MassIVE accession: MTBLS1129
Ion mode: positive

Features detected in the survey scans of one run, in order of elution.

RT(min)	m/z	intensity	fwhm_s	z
7.90	741.531	1.0e4	32	-
7.90	142.988	5.4e3	26	-
7.90	100.510	5.1e3	25	-
7.90	722.506	4.2e3	27	-
7.90	799.541	4.1e3	26	-
7.90	371.262	3.3e3	8	-
7.90	826.482	3.2e3	27	-
7.90	184.985	1.4e4	33	-
7.90	724.518	9.5e3	25	-
7.90	865.521	5.8e3	19	-
7.90	247.167	3.9e3	4	-
7.90	218.148	3.2e3	4	-
7.90	515.358	3.0e3	31	-
7.91	166.104	5.3e3	15	-
7.91	825.479	4.7e3	29	-
7.91	526.482	4.6e3	3	1
7.91	883.494	3.3e3	7	-
7.92	621.438	1.1e4	40	-
7.92	261.130	7.0e3	18	-
7.92	384.306	3.3e3	20	-
7.92	437.196	3.5e3	4	-
7.92	909.531	3.3e3	12	-
7.93	98.961	1.7e4	26	-
7.93	361.233	1.3e4	53	-
7.93	752.530	8.2e3	3	-
7.93	893.555	7.7e3	32	-
7.93	111.020	4.6e3	28	-
7.93	882.491	4.5e3	12	-
7.93	145.954	4.1e3	31	-
7.93	798.537	1.6e4	33	-
7.93	143.959	9.1e3	29	-
7.93	743.551	4.3e3	4	-
7.93	866.526	3.5e3	12	-
7.94	328.323	9.9e3	3	-
7.94	428.334	7.4e3	21	-
7.94	236.073	5.3e3	3	-
7.94	140.996	1.4e4	40	-
7.94	328.319	1.0e4	4	-
7.95	489.362	7.9e3	10	-
7.95	472.361	6.4e3	16	-
7.95	627.533	5.2e3	14	-
7.95	220.023	3.4e3	15	-
7.95	883.504	3.2e3	17	-
7.95	848.533	3.0e3	3	-
7.95	481.272	3.2e3	3	-
7.96	665.464	7.7e3	90	-
7.96	604.432	4.0e3	3	-
7.96	667.557	6.3e3	3	1
7.96	359.238	5.6e3	5	-
7.97	494.590	1.3e4	3	-
7.97	473.300	5.9e3	3	-
7.97	186.981	5.8e3	35	-
7.97	536.406	5.4e3	8	-
7.97	322.347	5.1e3	4	-
7.97	329.270	4.2e3	22	-
7.98	538.330	2.2e4	4	1
7.98	730.523	5.5e3	36	-
7.98	865.524	4.9e3	14	-
7.98	677.549	5.6e3	18	-
7.98	163.098	3.5e3	61	-
7.99	282.277	3.2e3	4	-
7.99	166.106	4.9e3	4	-
8.00	194.153	1.6e4	113	-
8.00	770.507	7.8e3	4	-
8.00	718.573	7.2e3	40	1
8.00	772.609	6.4e3	43	-
8.00	445.334	4.1e3	41	-
8.01	256.264	9.1e3	2	-
8.01	393.213	8.2e3	2	-
8.01	280.095	7.9e3	22	-
8.01	310.311	6.8e3	1	-
8.01	377.241	2.0e4	2	1
8.01	389.197	2.0e4	3	1
8.01	496.372	1.8e4	6	-
8.01	518.354	9.9e3	5	1
8.01	387.197	5.6e3	3	1
8.01	564.338	4.8e3	3	-
8.01	562.417	4.3e3	4	-
8.01	735.584	4.2e3	43	-
8.01	282.281	3.1e3	9	-
8.01	447.244	3.0e3	3	-
8.02	734.566	1.4e4	50	-
8.02	752.520	8.2e3	4	-
8.02	359.243	5.5e3	3	-
8.02	497.381	4.2e3	6	-
8.02	460.283	4.0e3	4	-
8.02	760.864	1.1e4	35	-
8.02	790.559	8.4e3	41	-
8.02	466.532	4.2e3	3	1
8.03	540.526	2.2e4	3	1
8.03	229.143	7.9e3	4	-
8.03	707.592	5.3e3	26	-
8.03	750.534	5.1e3	40	-
8.03	422.300	5.0e3	6	-
8.03	882.490	4.4e3	5	-
8.03	740.529	3.8e3	6	-
8.03	247.167	3.5e3	8	-
8.03	700.527	3.0e3	23	-
8.03	427.304	6.1e3	91	-
8.04	538.422	1.4e4	3	1
8.04	560.406	9.6e3	6	1
8.04	472.360	5.0e3	3	-
8.04	89.507	3.0e3	43	-
8.05	865.515	4.4e3	5	-
8.07	230.141	3.1e3	2	-
8.07	564.437	4.6e3	4	1
8.07	889.523	3.3e3	33	-
8.08	748.525	1.7e4	39	-
8.08	702.559	1.4e4	18	-
8.08	218.154	3.1e3	3	-
8.08	397.216	8.4e3	3	1
8.08	833.594	6.2e3	19	-
8.08	713.444	4.9e3	26	-
8.09	770.499	1.0e4	29	-
8.09	538.342	9.5e3	19	1
8.09	796.514	8.2e3	35	1
8.09	393.215	4.1e3	4	-
8.10	337.105	3.3e3	6	-
8.11	460.282	3.2e3	9	-
8.11	472.355	3.0e3	3	-
8.11	197.172	2.2e4	87	-
8.12	546.391	1.1e4	4	1
8.12	568.373	4.8e3	4	-
8.12	400.304	4.0e3	58	-
8.12	218.151	3.2e3	3	-
8.12	158.153	3.9e3	45	-
8.13	339.288	7.3e3	10	1
8.13	774.542	6.1e3	19	-
8.13	248.055	3.2e3	14	-
8.13	357.137	7.7e3	78	1
8.13	793.556	3.7e3	8	-
8.14	625.391	1.9e4	43	1
8.14	413.266	1.4e4	26	1
8.14	740.552	1.2e4	3	-
8.14	812.560	1.1e4	1	-
8.14	725.830	9.8e3	2	-
8.14	835.662	8.4e3	27	1
8.14	666.479	8.1e3	20	1
8.14	481.266	7.8e3	7	1
8.14	808.872	7.4e3	2	-
8.14	848.537	7.2e3	3	1
8.14	814.569	6.7e3	4	-
8.14	856.577	6.6e3	4	1
8.14	854.561	6.3e3	20	1
8.14	743.544	5.6e3	6	-
8.14	872.532	5.3e3	4	1
8.14	378.209	5.3e3	4	1
8.14	461.295	3.6e3	28	-
8.14	780.831	3.2e3	2	-
8.14	846.536	3.0e3	6	-
8.14	668.495	2.9e3	7	-
8.14	754.537	2.3e4	3	1
8.14	850.551	2.2e4	6	1
8.14	473.264	2.1e4	8	1
8.14	834.594	1.7e4	15	-
8.14	380.209	1.5e4	3	1
8.14	794.572	1.3e4	3	1
8.14	752.526	1.3e4	12	-
8.14	495.245	1.1e4	5	1
8.14	339.183	1.1e4	3	1
8.14	742.530	1.1e4	32	-
8.14	681.576	1.0e4	3	1
8.14	876.568	1.0e4	6	1
8.14	433.270	9.4e3	13	-
8.14	792.581	8.2e3	17	-
8.14	749.525	7.7e3	38	-
8.14	771.499	5.1e3	26	-
8.14	820.519	4.5e3	29	1
8.14	247.241	4.4e3	2	-
8.14	283.261	4.1e3	4	-
8.14	670.422	3.7e3	11	1
8.14	813.551	3.5e3	2	-
8.14	699.535	3.3e3	4	-
8.14	783.070	3.3e3	2	-
8.14	714.537	3.2e3	2	-
8.14	816.584	3.1e3	8	-
8.14	483.279	3.1e3	3	-
8.15	301.074	7.2e3	43	-
8.15	745.480	3.3e3	9	-
8.15	349.183	3.8e3	57	-
8.16	651.563	7.4e3	4	1
8.17	217.107	5.8e3	3	-
8.17	220.026	4.7e3	7	-
8.17	516.381	3.2e3	1	-
8.18	185.114	6.8e3	35	-
8.18	248.059	3.4e3	3	-
8.19	719.627	5.6e3	4	-
8.19	516.387	3.8e3	5	-
8.20	489.360	7.5e3	32	-
8.20	158.155	3.6e3	22	-
8.20	512.504	5.2e3	5	1
8.21	383.204	1.1e4	25	-
8.22	185.115	6.7e3	42	-
8.22	137.107	3.3e3	11	-
8.22	494.564	9.9e3	4	1
8.22	876.568	3.6e3	10	-
8.22	770.607	3.2e3	10	-
8.23	451.317	2.2e4	3	1
8.23	354.283	7.3e3	58	-
8.23	421.231	3.2e3	16	-
8.24	359.240	6.8e3	19	1
8.24	868.534	2.9e3	2	-
8.24	445.329	3.8e3	9	-
8.25	450.290	7.4e3	31	-
8.25	261.130	7.4e3	15	-
8.25	548.371	3.8e3	3	1
8.25	218.151	3.1e3	6	-
8.26	399.250	3.3e3	40	-
8.26	220.026	4.4e3	8	-
8.27	472.362	5.6e3	22	-
8.28	186.979	3.0e3	3	-
8.29	247.167	4.5e3	15	-
8.29	336.325	6.2e3	3	-
8.29	311.313	4.7e3	11	-
8.29	610.577	4.1e3	4	-
8.30	779.543	3.0e3	2	-
8.30	792.581	5.0e3	4	-
8.30	568.427	3.6e3	3	1
8.30	812.601	3.2e3	3	-
8.31	560.412	3.0e3	13	-
8.31	236.073	6.2e3	8	-
8.31	136.021	6.1e3	77	-
8.31	189.113	3.4e3	79	-
8.31	752.532	2.9e3	8	-
8.32	516.383	3.9e3	19	-
8.33	218.148	3.0e3	5	-
8.34	261.130	8.0e3	9	-
8.34	788.616	9.0e3	2	-
8.36	162.103	4.1e3	60	-
8.36	425.214	9.9e3	57	1
8.36	341.304	8.2e3	3	1
8.37	312.090	5.4e3	4	1
8.37	792.584	4.5e3	14	-
8.38	633.151	5.1e3	2	1
8.38	355.067	3.0e3	3	-
8.39	685.433	1.2e4	13	1
8.39	236.070	6.2e3	4	-
8.39	371.101	3.2e3	2	1
8.39	230.141	3.3e3	8	-
8.40	834.589	3.8e3	4	-
8.41	686.440	4.9e3	13	-
8.41	708.506	2.0e4	15	1
8.41	229.139	9.3e3	8	-
8.41	607.389	3.7e3	12	-
8.41	582.369	3.5e3	18	-
8.42	248.055	4.1e3	14	-
8.42	723.518	3.0e3	4	-
8.43	522.596	1.1e4	4	1
8.43	820.608	3.0e3	4	-
8.45	776.584	5.2e3	3	-
8.45	149.082	5.2e3	52	-
8.46	737.520	4.6e3	2	1
8.46	118.123	7.6e3	4	-
8.46	220.026	4.8e3	6	-
8.47	732.557	1.5e4	7	1
8.48	688.535	1.7e4	4	1
8.48	693.489	8.7e3	2	1
8.50	644.508	1.9e4	4	1
8.50	649.462	1.4e4	4	1
8.51	167.993	6.4e3	2	-
8.51	132.053	4.2e3	2	-
8.51	122.096	3.0e3	4	-
8.52	600.482	2.0e4	4	1
8.52	556.456	1.8e4	3	1
8.52	584.487	5.5e3	4	-
8.52	471.325	3.9e3	3	-
8.52	628.513	3.3e3	4	1
8.52	473.362	8.6e3	4	1
8.52	512.428	6.6e3	4	1
8.52	118.064	6.4e3	2	-
8.52	540.460	5.2e3	4	1
8.52	271.154	3.6e3	4	-
8.52	832.574	3.0e3	13	-
8.53	261.130	8.1e3	7	1
8.53	788.615	5.9e3	13	-
8.54	217.104	8.5e3	70	-
8.54	230.144	3.1e3	4	-
8.56	118.123	6.7e3	7	-
8.57	166.105	7.1e3	134	-
8.58	110.071	6.1e3	72	-
8.58	164.118	3.2e3	47	-
8.59	429.238	6.7e3	3	1
8.59	167.035	3.6e3	2	-
8.59	413.474	1.6e4	2	1
8.59	149.023	1.4e4	4	-
8.59	229.142	9.1e3	3	-
8.59	121.028	3.9e3	3	-
8.61	236.073	5.3e3	9	-
8.61	280.095	3.2e3	4	-
8.62	220.026	5.9e3	9	-
8.62	788.601	4.8e3	4	-
8.63	415.271	5.1e3	3	-
8.64	401.336	6.4e3	3	1
8.64	248.055	4.8e3	9	-
8.65	261.130	7.8e3	21	-
8.65	234.040	2.0e4	84	-
8.65	550.628	7.8e3	5	1
8.65	199.186	6.3e3	4	-
8.65	734.563	4.1e3	9	-
8.66	733.555	3.1e3	7	-
8.66	158.154	3.0e3	39	-
8.66	459.302	8.6e3	3	1
8.66	403.236	3.6e3	4	1
8.66	481.278	3.4e3	3	-
8.66	504.360	3.1e3	4	1
8.67	247.167	3.1e3	6	-
8.68	149.083	5.2e3	23	-
8.68	762.585	4.6e3	8	-
8.68	235.043	3.0e3	56	-
8.69	577.413	4.0e3	17	-
8.71	359.244	4.5e3	2	-
8.73	220.023	5.2e3	3	-
8.73	248.055	4.4e3	6	-
8.73	359.237	4.5e3	5	-
8.75	321.314	4.8e3	3	1
8.77	359.244	4.0e3	5	1
8.83	312.325	1.1e4	4	1
8.83	279.096	1.0e4	4	-
8.84	229.142	6.5e3	2	-
8.85	220.026	5.5e3	27	-
8.85	441.295	4.8e3	7	-
8.86	419.317	3.3e3	7	1
8.87	229.139	6.1e3	8	-
8.87	441.301	4.4e3	5	1
8.87	560.500	2.2e4	6	1
8.88	359.237	3.8e3	5	1
8.89	354.282	3.3e3	7	-
8.90	488.357	5.3e3	84	-
8.91	236.073	3.6e3	3	-
8.94	236.070	3.5e3	5	-
9.00	209.203	2.1e4	2	-
9.00	310.309	8.3e3	2	-
9.00	280.097	8.0e3	1	-
9.00	318.926	3.8e3	3	-
9.00	264.268	3.4e3	3	-
9.00	179.066	3.0e3	2	-
9.01	158.029	4.7e3	3	-
9.02	147.931	1.8e4	70	-
9.02	787.600	4.2e3	66	-
9.03	229.139	5.6e3	8	-
9.03	248.055	3.7e3	5	-
9.04	149.931	1.8e4	70	-
9.04	261.130	5.6e3	3	-
9.07	236.070	3.4e3	3	-
9.12	236.070	3.4e3	3	-
9.15	785.585	4.0e3	16	-
9.15	236.073	3.5e3	6	-
9.15	248.055	3.3e3	2	-
9.16	248.059	3.2e3	4	-
9.16	229.142	5.1e3	3	-
9.19	220.023	4.8e3	8	-
9.22	248.055	3.6e3	12	-
9.25	220.026	5.0e3	4	-
9.29	229.139	6.2e3	10	-
9.33	783.559	3.1e3	3	-
9.37	236.073	3.7e3	3	-
9.38	783.569	3.1e3	5	-
9.39	229.139	6.0e3	4	-
9.39	220.023	4.6e3	3	-
9.40	220.026	5.0e3	8	-
9.40	248.059	3.2e3	2	-
9.41	236.070	4.0e3	18	-
9.44	429.372	1.8e4	3	1
9.44	248.055	3.0e3	2	1
9.46	625.390	3.2e3	21	1
9.47	220.023	5.1e3	3	1
9.48	229.142	6.2e3	4	-
9.50	209.201	1.7e4	3	-
9.50	332.332	1.5e4	2	-
9.50	280.097	9.0e3	1	-
9.50	140.999	7.9e3	1	-
9.50	312.327	7.6e3	2	-
9.50	212.071	6.1e3	1	-
9.50	310.312	6.1e3	2	-
9.50	167.992	5.9e3	2	-
9.50	382.315	4.5e3	2	-
9.50	122.096	3.2e3	6	-
9.50	262.131	3.0e3	2	-
9.51	359.241	4.8e3	39	-
9.51	540.535	3.0e3	5	1
9.52	229.139	7.6e3	6	-
9.52	625.389	3.3e3	5	-
9.52	188.957	3.0e3	69	-
9.52	581.363	5.0e3	51	1
9.52	189.113	3.1e3	85	-
9.52	163.098	3.0e3	42	-
9.54	569.377	4.9e3	4	1
9.54	532.386	8.2e3	38	1
9.54	220.026	4.8e3	3	-
9.54	139.986	4.8e3	12	-
9.54	199.187	3.9e3	55	-
9.55	359.237	4.3e3	10	-
9.56	234.040	1.6e4	30	-
9.64	220.026	5.1e3	4	-
9.64	248.055	3.4e3	27	-
9.65	136.021	5.5e3	94	-
9.66	236.070	4.3e3	11	-
9.68	450.289	3.2e3	47	-
9.69	137.107	4.2e3	125	-
9.71	279.092	9.1e3	47	-
